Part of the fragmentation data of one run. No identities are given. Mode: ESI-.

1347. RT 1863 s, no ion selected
|ProductMz|RelativeIntensity %|
|---:|---:|
|712.700|77|
|757.700|77|
|778.800|100|
|786.900|80|
|817.500|77|
|840.800|77|
|847.100|77|
|859.700|77|
|885.800|77|
|892.900|79|

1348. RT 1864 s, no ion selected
|ProductMz|RelativeIntensity %|
|---:|---:|
|717.600|99|
|727.600|99|
|730.300|100|
|789.900|100|
|815.900|99|
|825.900|100|
|828.500|100|
|870.900|100|
|890.800|100|
|907.100|100|

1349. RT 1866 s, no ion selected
|ProductMz|RelativeIntensity %|
|---:|---:|
|714.800|99|
|731.100|99|
|734.900|99|
|741.100|99|
|767.300|99|
|771.100|99|
|839.800|99|
|879.700|99|
|903.200|100|
|912.000|99|

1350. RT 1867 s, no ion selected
|ProductMz|RelativeIntensity %|
|---:|---:|
|735.900|100|
|739.700|100|
|743.300|100|
|753.300|100|
|756.100|100|
|772.100|100|
|808.200|100|
|854.300|100|
|900.400|100|
|916.700|100|

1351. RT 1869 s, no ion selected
|ProductMz|RelativeIntensity %|
|---:|---:|
|701.200|99|
|708.600|100|
|727.400|100|
|763.400|100|
|776.000|99|
|793.200|100|
|799.600|100|
|829.400|99|
|846.600|99|
|859.200|100|

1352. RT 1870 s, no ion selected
|ProductMz|RelativeIntensity %|
|---:|---:|
|705.900|100|
|742.100|100|
|768.300|99|
|824.400|99|
|840.600|100|
|850.600|100|
|857.900|100|
|870.500|99|
|886.700|100|
|904.100|99|

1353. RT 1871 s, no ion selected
|ProductMz|RelativeIntensity %|
|---:|---:|
|716.900|95|
|746.600|95|
|757.800|95|
|775.000|100|
|782.900|95|
|819.100|95|
|855.300|95|
|891.500|96|
|898.900|95|
|917.600|95|

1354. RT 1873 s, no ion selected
|ProductMz|RelativeIntensity %|
|---:|---:|
|715.200|99|
|719.100|99|
|721.600|99|
|732.500|99|
|755.300|100|
|791.300|99|
|833.800|99|
|860.000|99|
|883.600|99|
|896.200|100|

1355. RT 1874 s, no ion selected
|ProductMz|RelativeIntensity %|
|---:|---:|
|720.500|99|
|726.600|100|
|736.500|100|
|763.700|99|
|792.500|100|
|818.600|99|
|832.400|100|
|864.700|99|
|868.600|99|
|890.800|99|

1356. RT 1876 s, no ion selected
|ProductMz|RelativeIntensity %|
|---:|---:|
|761.000|100|
|784.700|100|
|787.200|100|
|794.800|99|
|813.500|99|
|833.600|100|
|839.800|100|
|892.200|99|
|893.300|100|
|912.100|100|

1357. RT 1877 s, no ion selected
|ProductMz|RelativeIntensity %|
|---:|---:|
|726.200|93|
|745.900|92|
|758.000|100|
|763.300|93|
|769.800|93|
|802.200|93|
|844.500|93|
|854.400|93|
|881.700|93|
|910.400|93|

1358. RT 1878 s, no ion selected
|ProductMz|RelativeIntensity %|
|---:|---:|
|704.700|100|
|732.000|100|
|744.500|100|
|807.100|100|
|819.600|99|
|823.300|100|
|850.500|100|
|865.600|100|
|883.000|100|
|901.700|100|

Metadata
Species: Homo sapiens
Method: NL87 scan
Strain: hMEC FL2
Material: mammary epithelial stem-like cells
Data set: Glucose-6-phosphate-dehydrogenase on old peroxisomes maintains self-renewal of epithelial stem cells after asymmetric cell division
